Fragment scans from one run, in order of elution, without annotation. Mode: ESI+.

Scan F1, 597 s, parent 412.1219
190.0861 100
215.0813 41
412.1215 29
349.1178 21
321.1228 18
224.1279 12
175.0627 11
236.1279 9
243.0763 7
350.1205 7
108.0809 7
267.0760 7
191.0901 7
162.0911 7
395.1952 7
216.0847 7
238.1436 6
322.1271 6
293.1277 5
192.1014 5
241.0966 4
197.0707 4

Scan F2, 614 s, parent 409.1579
409.1567 100
188.0706 10
150.0547 5
243.1124 4
321.1094 4
107.9671 4
407.1613 4
295.1435 3
303.0946 3
75.0444 3
365.1530 3
123.8378 3

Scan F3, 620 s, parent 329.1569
329.1563 100
98.9843 51
174.0920 11
89.0596 6
174.9920 6
176.9887 5
252.9978 4
133.0856 3
327.1735 3
90.9769 3
75.0728 2

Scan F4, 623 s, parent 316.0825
316.0822 100
174.0913 10
274.8724 3
237.0735 3
270.8944 3
116.9671 3
62.9463 2

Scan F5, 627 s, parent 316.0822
316.0822 100
243.0759 12
215.0815 12
188.0703 4
216.0837 3
262.9509 2
99.0437 2
205.8673 2
267.8087 2
177.1450 2

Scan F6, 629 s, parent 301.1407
299.2115 100
144.0807 66
156.1382 30
145.0840 11
168.1380 7
301.1416 5
157.1419 5
158.0961 2

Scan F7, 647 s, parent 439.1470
439.1470 100
271.1055 22
437.2058 9
414.3398 8
174.0170 7
236.0900 7
265.2220 6
137.0195 6
217.2284 6
80.9479 5

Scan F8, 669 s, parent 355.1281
144.0806 100
212.1278 31
145.0841 11
353.1856 8
355.1284 6
224.1276 6
213.1314 4
194.1173 3
162.0911 2

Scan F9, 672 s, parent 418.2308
416.2259 100
190.0861 48
191.0895 45
398.2154 15
192.0917 10
110.0965 10
418.2312 8
227.1470 8
399.2178 8
239.1469 7
175.0626 7
226.1436 7
238.1436 5
174.0914 5
176.0658 4
111.0998 4
241.1627 4
228.1211 4
162.0912 3
382.1835 2
163.0944 2
282.1678 2

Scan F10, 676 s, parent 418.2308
416.2259 100
190.0861 47
191.0896 41
398.2152 15
418.2317 9
192.0917 9
110.0965 9
399.2188 8
227.1470 8
239.1469 7
175.0627 7
226.1437 6
176.0660 6
238.1433 5
111.0998 4
174.0916 4
162.0910 4
163.0945 3
241.1628 3
228.1213 3
227.1176 3
282.1669 2

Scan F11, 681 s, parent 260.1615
260.1620 100
204.0992 31
148.0369 14
147.0289 5
205.1027 4
202.1210 2
90.9771 1
149.0406 1
119.0864 1
148.9682 1
182.0266 1

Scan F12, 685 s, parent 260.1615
260.1620 100
204.0995 28
148.0368 16
147.0289 8
205.1032 4
90.9769 3
217.0818 1
149.0224 1
221.1585 1
136.0002 1

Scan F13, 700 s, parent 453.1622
453.1620 100
411.1917 22
413.2655 11
89.0595 8
412.1924 7
229.0970 4
451.1901 3
437.2059 3
133.0856 3
150.0550 3
152.1817 2
121.9631 2
57.0767 2

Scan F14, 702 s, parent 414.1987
190.0862 100
397.2121 52
412.1946 48
227.1179 28
226.1435 19
238.1439 16
110.0965 15
175.0624 11
281.1649 11
191.0896 11
150.0551 8
398.2157 8
240.1598 8
381.1778 7
162.0913 7
174.0913 6
380.1675 6
230.1004 5
296.1466 5
414.2010 4
229.0964 4
151.0583 4

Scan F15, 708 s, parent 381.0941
381.0939 100
160.0755 31
379.1650 16
174.0915 14
236.1278 11
363.1358 8
323.1351 7
224.1278 7
284.7397 7
335.1416 6
364.1400 6
194.1152 5
167.0447 5

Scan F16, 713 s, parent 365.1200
365.1175 100
321.1214 3
305.1231 3
80.9481 3
232.8243 2
107.9666 2
50.9954 2

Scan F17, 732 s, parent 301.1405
124.0757 100
299.1388 50
301.1411 32
125.0789 19
109.0522 13
89.0597 12
283.1757 7
102.0912 7
133.0861 5
123.1167 5
177.1120 3
110.0561 3
299.2096 3
81.0696 3
185.8813 2
54.9840 2

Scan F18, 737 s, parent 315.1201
315.1199 100
313.1892 7
144.0807 5
188.0706 4
95.0632 4
103.0384 4
133.0857 4
294.1836 4

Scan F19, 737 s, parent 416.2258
190.0861 100
416.2259 60
414.2102 59
397.2125 43
227.1176 25
226.1436 19
238.1438 16
191.0895 16
110.0966 14
175.0626 14
382.1851 12
281.1646 11
398.2160 10
240.1589 9
174.0910 8
383.1889 7
162.0913 6
270.1323 6
381.1817 6
89.0600 5
150.0547 5
228.1214 3

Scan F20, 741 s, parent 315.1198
315.1201 100
144.0804 3
221.6527 2
79.3052 2
80.2140 2
73.6851 2
59.1583 2
54.1738 2

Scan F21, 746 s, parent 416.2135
414.2102 100
270.1317 29
269.1283 14
150.0549 12
271.1339 8
190.0863 8
238.1435 7
382.1832 7
151.0580 6
226.1441 6
383.1883 4
255.1077 3
110.0966 3
272.1471 3
298.1621 3
162.0919 2
400.1992 2
215.0822 2
254.1052 2

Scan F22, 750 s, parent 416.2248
414.2101 100
270.1317 38
269.1286 20
416.2213 20
150.0549 14
271.1348 13
190.0864 12
238.1438 11
151.0584 9
382.1830 8
226.1437 8
383.1893 7
110.0965 5
255.1069 4
298.1632 4
162.0913 3
400.1980 3
216.0858 3
191.0894 3
254.1054 3
412.1951 2
215.0821 2

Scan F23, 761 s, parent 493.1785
493.1794 100
277.0795 79
278.0822 13
155.0708 4
303.0936 4
217.1077 3
233.0895 3
281.1128 3
223.2301 3
193.0492 2
381.4336 2
429.2205 2

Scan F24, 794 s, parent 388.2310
174.0912 100
388.2307 40
214.1435 21
110.0965 18
386.2151 17
226.1435 17
175.0946 14
160.0756 9
159.0677 6
188.1070 5
161.0791 5
227.1472 4
215.1471 3
370.2000 3
254.1542 3
266.1537 3
144.0808 2
122.0963 2
169.0857 2
111.0998 2

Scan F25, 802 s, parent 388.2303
174.0913 100
386.2151 43
388.2307 41
214.1436 22
110.0965 21
226.1436 18
160.0757 17
161.0791 16
175.0943 14
155.0700 14
227.1467 8
111.1002 6
173.0821 5
159.0678 5
111.0442 5
188.1072 4
215.1477 4
254.1544 4
370.1995 3
315.1413 3
83.0494 3
144.0810 3

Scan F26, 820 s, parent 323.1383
323.1386 100
293.0918 16
294.0986 10
307.1437 8
308.1149 7
295.1050 3
309.1203 2
291.1122 1
249.1010 1
217.1066 1
111.0446 1
279.0769 1
218.1113 1
292.1208 1
173.0807 1

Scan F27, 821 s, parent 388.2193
386.2153 100
160.0755 23
161.0790 20
354.1887 13
242.1367 9
388.2204 7
355.1917 6
270.1682 6
110.0964 6
241.1333 6
70.0655 5
268.1528 4
111.0999 3
162.0818 3
216.1213 3
56.0500 3
227.1471 3
269.1619 3
132.0807 3
108.0808 2
243.1400 2
271.1711 2

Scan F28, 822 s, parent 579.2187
579.2192 100
159.0415 4
382.1386 3
384.1179 3
175.0367 2
151.0738 2
535.8878 2
265.3287 2
218.0461 2
95.0594 1
83.9711 1

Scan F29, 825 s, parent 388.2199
386.2151 100
160.0755 28
161.0790 23
354.1888 14
110.0964 10
388.2206 8
242.1367 6
355.1919 6
270.1678 6
111.0998 5
70.0655 4
162.0814 4
227.1471 4
241.1334 3
132.0805 3
268.1521 3
226.1435 3
123.0804 3
188.0899 2
216.1209 2
133.0842 2

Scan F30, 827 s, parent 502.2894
118.0863 100
385.2119 68
386.2159 19
160.0757 7
119.0899 6
353.1854 5
103.0392 4
89.0597 3
58.0655 2
269.1660 2

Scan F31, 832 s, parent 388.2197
386.2153 100
160.0756 24
161.0791 19
354.1888 12
110.0966 9
388.2227 7
155.0702 6
242.1364 5
355.1919 5
111.0999 5
270.1679 5
227.1468 4
70.0655 4
123.0805 3
162.0814 3
241.1335 3
132.0805 3
226.1436 3
133.0847 2
269.1662 2
268.1524 2
124.0837 2

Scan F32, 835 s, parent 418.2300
416.2258 100
239.1469 16
190.0861 16
191.0896 16
238.1436 13
227.1470 10
226.1437 9
418.2323 9
110.0965 8
401.2014 7
162.0912 6
384.1992 6
163.0946 5
240.1492 5
134.0605 4
175.0624 4
111.0999 4
402.2058 3
75.0444 3
129.0545 3
192.0921 3
345.1525 3

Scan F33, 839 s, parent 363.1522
363.1527 100
277.0798 3
305.1284 2
233.0895 1
333.1230 1
278.0821 1
259.0685 1
251.0779 1
185.0373 1
182.7797 1
184.2102 1
53.9085 1

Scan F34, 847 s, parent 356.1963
255.1126 100
174.0912 98
356.2001 92
295.1440 84
296.1474 22
337.1549 20
267.1129 17
284.1515 14
311.1747 13
175.0947 12
195.1131 12
144.0805 12
150.0912 9
256.1162 9
283.1434 8
237.1023 8
249.1380 7
293.1635 7
183.1120 6
165.1012 6
265.0943 6
188.1051 6

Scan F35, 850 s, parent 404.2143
402.2101 100
176.0706 15
177.0740 11
404.2157 9
370.1839 8
110.0965 7
70.0655 4
258.1318 4
111.0999 3
286.1624 3
371.1867 3
227.1471 2
178.0764 2
257.1288 2
148.0756 2

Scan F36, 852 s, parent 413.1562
397.2120 100
174.0912 58
242.1385 19
254.1384 17
413.1576 16
395.1968 13
190.0861 13
383.1968 8
323.1740 8
136.0754 8
160.0751 7
227.1177 6
281.1636 6
126.0912 6
200.1071 5
238.1436 5
168.1015 5
226.1435 4
365.1854 4
162.0910 4
253.1334 4
351.1701 4

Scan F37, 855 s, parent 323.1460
323.1458 100
67.0545 2
282.9035 2
321.1625 1
265.1348 1
199.0862 1
308.1163 1
86.9697 1

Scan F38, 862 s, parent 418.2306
416.2259 100
272.1473 14
418.2311 9
190.0861 7
271.1440 7
191.0896 6
384.1999 5
273.1499 4
110.0965 3
385.2017 3
218.1005 2
387.1919 2
217.0965 2

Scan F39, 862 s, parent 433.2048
431.2182 100
188.0706 35
226.1435 27
110.0965 21
189.0742 16
210.1110 14
176.0705 14
323.1762 12
227.1475 9
413.2073 9
414.2111 9
415.2208 8
190.0870 6
160.0755 6
152.1068 6
399.1877 6
287.1400 5
177.0744 5
400.1955 5
254.0829 5
132.0806 5
255.0856 5

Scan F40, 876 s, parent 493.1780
493.1789 100
277.0793 59
278.0828 8
233.0890 6
155.0705 4
145.0731 3
217.1069 2
303.0951 2
299.3156 1
133.1596 1
111.0439 1
111.0056 1

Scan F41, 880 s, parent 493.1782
493.1794 100
277.0795 80
278.0829 12
233.0898 10
155.0705 7
217.1077 4
145.0741 4
111.0442 3
303.0952 2
234.0935 2
281.1131 2

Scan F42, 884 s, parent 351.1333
291.1126 100
351.1336 29
292.1159 23
293.1181 2

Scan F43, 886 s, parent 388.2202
386.2151 100
160.0756 24
161.0791 20
242.1367 19
354.1890 15
241.1335 10
110.0965 9
388.2206 9
355.1918 7
243.1396 5
270.1679 5
111.0998 5
268.1524 4
70.0655 4
227.1472 3
188.0901 3
162.0815 3
187.0863 3
132.0807 3
226.1436 3
269.1641 2
133.0843 2

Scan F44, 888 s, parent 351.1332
291.1126 100
351.1335 27
292.1159 20
241.1335 3

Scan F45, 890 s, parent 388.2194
386.2148 100
160.0754 22
161.0789 18
242.1365 17
354.1886 14
110.0964 8
241.1332 8
388.2206 6
355.1912 5
270.1676 5
243.1397 4
111.0998 4
268.1523 3
70.0654 3
227.1467 3
188.0897 3
226.1430 3
132.0805 3
187.0859 2
162.0813 2
108.0807 2

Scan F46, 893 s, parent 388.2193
386.2151 100
160.0755 18
161.0791 16
242.1367 16
354.1888 13
388.2208 8
110.0965 7
241.1332 7
355.1915 6
270.1678 4
243.1395 4
111.0999 4
70.0654 3
268.1516 3
188.0898 3
227.1473 3
187.0858 2
162.0813 2
226.1434 2

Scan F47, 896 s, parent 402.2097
400.2311 100
174.0913 42
175.0948 33
402.2056 24
400.1925 22
239.1478 16
110.0964 12
238.1433 12
201.1109 9
226.1436 7
227.1469 6
284.1468 6
176.0703 5
368.2043 5
368.1677 5
176.0979 5
177.0742 5
256.1518 5
208.1325 5
200.1066 4
111.0998 4
129.0549 4

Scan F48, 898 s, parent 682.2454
682.2473 100
180.0627 14
324.1051 11
92.0472 6
252.0850 4
222.0747 4
167.0556 3
448.1573 3
308.1112 2
282.0961 2
325.1094 2
170.2023 1
329.1500 1
175.0371 1
661.4485 1
420.3065 1
641.6901 1
405.1670 1
524.5312 1
395.4358 1
439.7945 1
551.4672 1

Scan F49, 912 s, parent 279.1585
149.0232 100
263.1178 39
264.1241 21
150.0266 11
57.0703 4
265.1280 4
205.0858 3
167.0341 2

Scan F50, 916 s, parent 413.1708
395.1989 100
174.0912 46
397.2126 36
396.2026 25
255.1494 24
297.1598 22
243.1130 15
380.1732 15
373.1155 14
190.0863 14
395.1646 11
279.1488 11
225.1021 9
213.1018 7
201.1023 7
381.1784 6
200.1074 6
252.1234 6
253.1331 6
227.1183 6
212.0937 5
271.1453 5

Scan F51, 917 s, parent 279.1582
149.0232 100
263.1177 74
264.1240 43
150.0267 12
265.1277 7
57.0702 4
205.0857 3
277.2458 2

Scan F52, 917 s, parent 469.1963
469.1969 100
267.1127 61
297.1595 40
309.1591 20
393.1414 16
268.1155 11
379.1649 8
298.1642 7
310.1631 5
295.1441 5
393.1836 4
394.1453 4
380.1697 4
425.2074 3
174.0915 3
339.1691 3
279.1485 3
306.0987 3
367.1664 3
437.1721 3
281.1642 2
339.1319 2

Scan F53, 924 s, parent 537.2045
537.2051 100
277.0798 32
321.1052 21
283.1143 8
277.1150 7
155.0702 6
257.0998 5
233.0895 4
322.1104 4
303.0944 4
278.0829 3
177.0538 2
347.1213 2
278.1166 2
242.7536 1
273.9837 1
222.7487 1
375.8040 1
111.9955 1

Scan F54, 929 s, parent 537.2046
537.2053 100
277.0795 53
283.1144 13
155.0701 7
257.1002 7
278.0832 7
233.0893 6
145.0737 2
281.1133 2
219.0771 2
111.0437 2
200.9478 2
277.7198 2
303.0951 2
101.9194 1

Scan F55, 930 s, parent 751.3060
751.3063 100
399.2278 98
174.0913 62
238.1437 25
400.2314 23
226.1435 23
328.1538 9
110.0966 8
397.2123 7
175.0950 7
367.2037 7
168.1021 5
382.2006 5
115.0391 5
239.1476 4
75.0441 4
188.1063 3
354.0694 3
249.0176 3
364.3193 3

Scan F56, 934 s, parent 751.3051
751.3071 100
399.2274 97
174.0912 54
226.1437 26
238.1436 26
400.2307 25
110.0965 15
328.1537 7
175.0948 7
367.2021 7
397.2115 7
214.1101 6
200.1081 5
168.1022 4
227.1483 4
296.1287 4
115.0391 3
398.2201 3
160.0761 3
75.0443 3
159.0679 3
129.0550 3

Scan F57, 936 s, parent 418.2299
416.2258 100
190.0862 20
191.0895 18
384.1993 11
110.0965 10
418.2310 8
385.2025 5
272.1472 5
70.0655 5
192.0922 5
111.0999 4
227.1468 4
226.1437 3
300.1785 3
271.1436 2
162.0550 2
163.0948 2

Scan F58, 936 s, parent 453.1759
453.1786 100
413.2658 13
89.0601 6
451.1805 6
358.3507 5
62.9408 4
70.9487 4

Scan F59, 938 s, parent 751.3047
751.3068 100
399.2274 85
174.0913 52
226.1437 24
400.2309 23
238.1432 22
110.0963 10
328.1547 8
397.2127 7
175.0952 5
367.2014 5
398.2196 4
129.0546 4
168.1020 4
214.1112 3
160.0750 3
239.1469 3
194.1177 3
200.1066 3
199.0992 3
507.1964 3
161.0560 2

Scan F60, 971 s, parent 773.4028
369.2170 100
370.2202 23
144.0807 14
226.1434 8
238.1441 5
337.1906 4
110.0964 4
170.0962 3

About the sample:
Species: Mitragyna speciosa
Instrument: Q Exactive Plus
Material: leaf
Strain: red vein
Method: positive mode, Q Exactive Plus
Study: Mitragyna speciosa alkaloid fraction from MeOH crude extract
Keywords: Natural Product
